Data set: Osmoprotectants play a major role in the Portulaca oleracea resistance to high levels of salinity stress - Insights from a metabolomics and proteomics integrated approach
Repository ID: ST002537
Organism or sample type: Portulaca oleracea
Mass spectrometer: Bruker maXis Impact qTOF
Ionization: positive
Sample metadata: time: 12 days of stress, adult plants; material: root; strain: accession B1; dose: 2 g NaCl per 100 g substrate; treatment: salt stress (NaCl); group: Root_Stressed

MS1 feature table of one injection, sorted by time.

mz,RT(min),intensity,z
701.6,13.29,1.7e3,-
327.0,13.29,1.4e3,-
353.3,13.29,1.4e3,-
866.7,13.29,1.1e3,-
430.9,13.29,1.0e3,-
1013.2,13.29,9.0e2,-
855.6,13.30,9.4e2,-
778.2,13.30,9.0e2,-
293.2,13.31,1.0e3,-
468.4,13.31,9.3e2,-
867.7,13.32,9.2e2,1
327.2,13.33,1.3e3,-
486.3,13.34,1.1e3,-
722.5,13.34,8.7e2,-
461.4,13.34,1.2e3,-
680.6,13.35,1.3e3,-
887.7,13.35,1.1e3,-
681.5,13.35,9.2e2,-
301.0,13.36,1.1e3,-
491.8,13.36,1.0e3,-
523.9,13.36,8.8e2,-
739.2,13.38,9.4e2,-
327.2,13.39,1.5e3,-
388.2,13.39,9.0e2,-
720.2,13.39,1.2e3,-
758.9,13.39,1.1e3,-
482.4,13.39,1.0e3,-
836.6,13.39,8.4e2,-
701.6,13.40,2.4e3,-
839.1,13.40,8.4e2,-
327.1,13.41,1.3e3,-
781.0,13.42,9.0e2,-
307.2,13.43,2.3e3,-
293.2,13.43,1.2e3,-
836.3,13.43,9.4e2,-
685.6,13.44,1.3e3,-
797.9,13.44,8.8e2,-
662.1,13.44,8.6e2,-
700.8,13.45,8.9e2,-
324.2,13.46,1.2e3,-
301.1,13.47,1.4e3,-
680.6,13.47,1.3e3,-
983.7,13.47,9.2e2,1
363.0,13.48,1.3e3,-
372.3,13.49,1.6e3,-
293.2,13.49,1.5e3,-
307.2,13.51,2.6e3,-
926.2,13.51,1.2e3,-
297.9,13.51,1.1e3,-
473.8,13.51,8.7e2,-
1522.0,13.52,2.6e3,-
489.8,13.52,2.3e3,-
379.0,13.52,2.1e3,-
453.8,13.52,1.9e3,-
531.9,13.52,1.6e3,-
513.8,13.52,1.4e3,-
337.0,13.52,1.2e3,-
495.8,13.52,9.0e2,-
1013.2,13.53,1.1e3,-
810.1,13.53,8.9e2,-
894.7,13.53,8.7e2,-
383.4,13.54,2.0e3,-
898.7,13.54,9.4e2,-
680.6,13.54,1.3e3,-
661.7,13.54,8.8e2,-
301.1,13.56,1.3e3,-
327.2,13.57,1.5e3,-
702.6,13.57,1.2e3,-
955.2,13.57,8.6e2,-
307.2,13.58,2.1e3,-
430.9,13.58,8.3e2,-
383.4,13.59,1.9e3,-
362.9,13.59,1.2e3,-
294.9,13.59,2.2e3,-
855.6,13.59,9.2e2,-
654.5,13.60,9.0e2,-
681.7,13.60,8.2e2,-
701.6,13.61,2.3e3,-
307.2,13.62,2.0e3,-
285.0,13.62,1.5e3,-
777.9,13.62,1.0e3,-
778.2,13.62,9.2e2,-
308.2,13.62,8.6e2,-
680.6,13.63,1.3e3,-
780.6,13.63,1.0e3,-
894.7,13.63,9.3e2,-
430.9,13.63,9.2e2,-
681.6,13.64,1.1e3,-
739.9,13.64,1.0e3,-
297.2,13.66,8.8e2,-
758.6,13.66,8.6e2,-
383.4,13.67,1.5e3,-
839.1,13.67,1.0e3,-
433.3,13.67,8.5e2,-
327.2,13.68,1.6e3,-
739.5,13.68,1.4e3,-
654.6,13.68,9.4e2,-
307.2,13.69,2.6e3,-
914.7,13.69,2.4e3,1
897.7,13.69,1.6e3,1
327.0,13.69,9.3e2,-
368.4,13.69,8.3e2,-
294.9,13.69,2.7e3,-
1012.7,13.69,8.9e2,-
896.6,13.69,8.4e2,-
835.9,13.70,8.9e2,-
533.5,13.70,8.9e2,-
359.3,13.71,1.0e3,-
654.4,13.71,8.8e2,-
701.6,13.72,1.4e3,-
339.3,13.72,1.2e3,-
307.2,13.73,2.2e3,-
301.1,13.73,1.4e3,-
293.2,13.73,1.2e3,-
327.2,13.73,1.2e3,-
470.3,13.73,1.1e3,-
353.3,13.73,9.1e2,-
361.0,13.73,8.4e2,-
700.5,13.74,1.3e3,-
897.1,13.74,1.0e3,-
894.3,13.74,8.4e2,-
327.2,13.74,1.1e3,-
680.6,13.74,1.1e3,-
430.9,13.74,8.8e2,-
720.2,13.75,8.5e2,-
397.3,13.75,8.3e2,-
354.3,13.76,1.0e3,-
285.0,13.77,1.5e3,-
362.9,13.77,1.2e3,-
875.0,13.77,8.5e2,-
1013.2,13.78,9.3e2,-
430.9,13.79,9.4e2,-
549.4,13.79,1.1e3,-
307.2,13.80,1.9e3,-
954.7,13.80,1.1e3,-
925.7,13.80,9.9e2,-
778.2,13.81,9.0e2,-
361.1,13.81,8.8e2,-
984.2,13.81,8.6e2,-
507.5,13.81,8.5e2,-
680.6,13.82,1.2e3,-
327.2,13.82,1.2e3,-
344.2,13.82,1.1e3,-
664.5,13.82,9.5e2,-
751.5,13.82,8.7e2,-
701.6,13.83,1.7e3,-
388.2,13.83,9.3e2,-
473.8,13.84,9.8e2,-
874.9,13.85,9.9e2,-
778.6,13.86,9.4e2,-
693.5,13.87,1.0e3,-
654.6,13.88,2.3e3,1
675.5,13.88,2.1e3,-
680.6,13.88,1.2e3,-
739.9,13.89,9.2e2,-
739.2,13.89,8.6e2,-
719.9,13.91,1.0e3,-
383.4,13.92,1.1e3,-
513.8,13.93,1.7e3,-
489.8,13.93,1.5e3,-
362.9,13.94,1.7e3,-
868.1,13.94,8.6e2,-
297.9,13.94,8.6e2,-
307.2,13.95,2.1e3,-
327.2,13.95,1.4e3,-
409.4,13.95,1.1e3,-
797.9,13.95,1.0e3,-
452.4,13.95,8.6e2,-
983.7,13.95,8.3e2,-
896.6,13.96,1.2e3,-
700.8,13.97,9.9e2,-
438.4,13.97,8.6e2,-
833.6,13.98,1.0e3,-
926.2,13.98,9.5e2,-
353.3,13.98,8.6e2,-
321.3,13.99,8.4e2,-
654.6,13.99,2.5e3,1
675.5,13.99,2.1e3,-
297.2,13.99,9.6e2,-
818.6,13.99,9.3e2,-
720.2,14.00,9.8e2,-
1013.2,14.00,8.9e2,-
301.1,14.02,1.8e3,-
498.5,14.02,1.7e3,-
797.6,14.02,1.3e3,-
925.7,14.02,1.1e3,-
817.6,14.02,9.7e2,-
308.2,14.02,9.6e2,-
739.5,14.03,1.1e3,-
522.6,14.03,8.8e2,-
388.3,14.03,8.4e2,-
421.5,14.03,8.2e2,-
758.2,14.04,9.8e2,-
430.9,14.04,8.3e2,-
499.5,14.04,8.7e2,-
812.7,14.05,2.3e3,1
842.7,14.05,1.2e3,-
362.9,14.05,1.1e3,-
867.6,14.05,1.0e3,-
816.6,14.05,9.4e2,-
